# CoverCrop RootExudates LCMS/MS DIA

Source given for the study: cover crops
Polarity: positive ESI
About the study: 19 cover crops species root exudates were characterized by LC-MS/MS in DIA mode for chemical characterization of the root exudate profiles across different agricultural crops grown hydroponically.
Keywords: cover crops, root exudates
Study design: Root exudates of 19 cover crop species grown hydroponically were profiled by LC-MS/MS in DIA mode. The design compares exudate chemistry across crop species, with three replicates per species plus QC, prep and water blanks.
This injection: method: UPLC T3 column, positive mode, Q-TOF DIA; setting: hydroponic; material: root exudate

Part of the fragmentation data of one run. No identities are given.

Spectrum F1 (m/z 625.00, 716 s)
m/z | Rel. Int. [%]
100.0758 | 28
124.0874 | 19
133.0864 | 34
177.1128 | 17
201.0467 | 49
279.0940 | 48
283.2635 | 20
310.3117 | 18
427.3385 | 27
443.3336 | 18
455.2779 | 18
471.3663 | 20
523.3601 | 38
548.3919 | 100
549.3944 | 33
554.3699 | 47
554.8729 | 24
559.1321 | 36
560.1325 | 17
603.4431 | 24
620.5980 | 41
621.6016 | 17

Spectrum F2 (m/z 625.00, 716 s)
m/z | Rel. Int. [%]
89.0597 | 19
95.0857 | 20
100.0758 | 30
124.0870 | 18
133.0857 | 37
135.1168 | 19
177.1119 | 20
201.0462 | 49
279.0939 | 50
283.2639 | 26
310.3102 | 32
427.3383 | 28
443.3309 | 20
455.2777 | 19
471.3654 | 21
523.3593 | 28
548.3905 | 100
549.3932 | 28
554.3704 | 47
554.8710 | 22
603.4437 | 54
620.5969 | 35

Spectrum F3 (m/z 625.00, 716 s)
m/z | Rel. Int. [%]
89.0598 | 22
95.0858 | 22
97.1014 | 26
100.0758 | 32
121.1013 | 23
133.0864 | 45
135.1170 | 23
177.1125 | 22
201.0463 | 51
275.2736 | 23
279.0934 | 44
283.2639 | 22
293.2841 | 22
310.3101 | 45
427.3389 | 32
548.3904 | 77
549.3939 | 25
554.3690 | 36
559.4174 | 33
603.4431 | 100
604.4458 | 32
620.5974 | 27

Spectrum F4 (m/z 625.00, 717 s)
m/z | Rel. Int. [%]
83.0860 | 15
89.0596 | 14
95.0858 | 18
97.1013 | 17
100.0759 | 21
121.1013 | 17
133.0862 | 30
135.1167 | 17
177.1122 | 15
201.0460 | 27
275.2732 | 16
279.0934 | 27
293.2842 | 16
310.3104 | 32
427.3383 | 20
471.3659 | 17
515.3912 | 17
548.3903 | 29
554.3706 | 19
559.4171 | 36
603.4431 | 100
604.4476 | 33

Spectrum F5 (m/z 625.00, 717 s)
m/z | Rel. Int. [%]
95.0856 | 11
97.1016 | 12
100.0763 | 12
121.1012 | 10
133.0865 | 20
135.1171 | 12
177.1127 | 10
201.0461 | 16
275.2736 | 12
279.0934 | 17
293.2849 | 9
310.3111 | 22
383.3132 | 11
427.3391 | 17
471.3652 | 14
515.3911 | 19
548.3912 | 10
554.3691 | 10
559.4174 | 41
560.4215 | 12
603.4436 | 100
604.4471 | 33

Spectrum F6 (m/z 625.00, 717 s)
m/z | Rel. Int. [%]
89.0602 | 8
95.0858 | 7
97.1016 | 8
100.0758 | 8
121.1020 | 8
133.0865 | 15
135.1168 | 8
177.1127 | 7
201.0466 | 13
275.2735 | 7
279.0933 | 13
310.3107 | 13
383.3130 | 15
427.3396 | 18
471.3658 | 17
515.3919 | 24
516.3958 | 7
559.4180 | 50
560.4212 | 14
603.4439 | 100
604.4476 | 31
605.4492 | 7

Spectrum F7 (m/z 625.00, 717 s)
m/z | Rel. Int. [%]
89.0598 | 6
97.1017 | 5
100.0760 | 7
133.0865 | 13
135.1172 | 5
177.1128 | 6
201.0468 | 9
279.0938 | 10
310.3103 | 9
383.3133 | 20
427.3391 | 22
471.3653 | 25
472.3690 | 6
515.3920 | 35
516.3956 | 9
559.4180 | 62
560.4204 | 17
581.4615 | 6
603.4439 | 100
604.4473 | 33
605.4474 | 7
619.4184 | 7

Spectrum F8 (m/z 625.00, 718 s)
m/z | Rel. Int. [%]
89.0600 | 6
100.0763 | 5
133.0862 | 11
177.1124 | 5
201.0470 | 8
279.0937 | 8
310.3109 | 6
383.3132 | 27
384.3161 | 6
427.3388 | 31
428.3427 | 8
471.3654 | 37
472.3698 | 10
515.3914 | 51
516.3952 | 14
559.4173 | 77
560.4211 | 23
581.4623 | 5
603.4435 | 100
604.4474 | 32
605.4483 | 7
619.4182 | 7

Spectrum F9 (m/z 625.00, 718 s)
m/z | Rel. Int. [%]
89.0600 | 7
133.0860 | 12
177.1124 | 6
201.0467 | 8
279.0940 | 8
383.3133 | 38
384.3168 | 7
427.3393 | 49
428.3428 | 11
471.3654 | 62
472.3690 | 15
515.3919 | 79
516.3955 | 22
537.4364 | 5
559.4177 | 96
560.4209 | 29
561.4227 | 6
575.3940 | 5
603.4438 | 100
604.4474 | 32
605.4477 | 7
619.4196 | 7

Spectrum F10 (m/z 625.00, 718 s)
m/z | Rel. Int. [%]
89.0600 | 6
133.0862 | 11
177.1127 | 5
201.0465 | 8
279.0938 | 7
383.3135 | 38
384.3164 | 8
427.3393 | 63
428.3427 | 14
471.3657 | 81
472.3692 | 21
515.3917 | 96
516.3955 | 26
517.3962 | 5
559.4178 | 100
560.4211 | 30
561.4223 | 6
575.3949 | 5
603.4438 | 79
604.4479 | 26
605.4485 | 5
619.4191 | 6

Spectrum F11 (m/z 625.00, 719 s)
m/z | Rel. Int. [%]
89.0601 | 6
133.0863 | 9
201.0467 | 7
279.0936 | 7
383.3132 | 37
384.3171 | 7
427.3393 | 70
428.3429 | 17
471.3654 | 93
472.3692 | 24
473.3679 | 4
515.3918 | 100
516.3954 | 27
517.3969 | 5
537.4349 | 4
559.4177 | 88
560.4214 | 27
561.4221 | 5
575.3934 | 4
603.4439 | 54
604.4480 | 16
619.4182 | 4

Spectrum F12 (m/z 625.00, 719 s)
m/z | Rel. Int. [%]
89.0598 | 5
133.0862 | 7
201.0467 | 6
279.0936 | 7
383.3130 | 30
384.3161 | 6
427.3392 | 74
428.3423 | 17
471.3654 | 100
472.3691 | 25
515.3915 | 97
516.3951 | 26
517.3957 | 5
559.4174 | 69
560.4205 | 20
561.4210 | 4
603.4435 | 33
604.4470 | 10
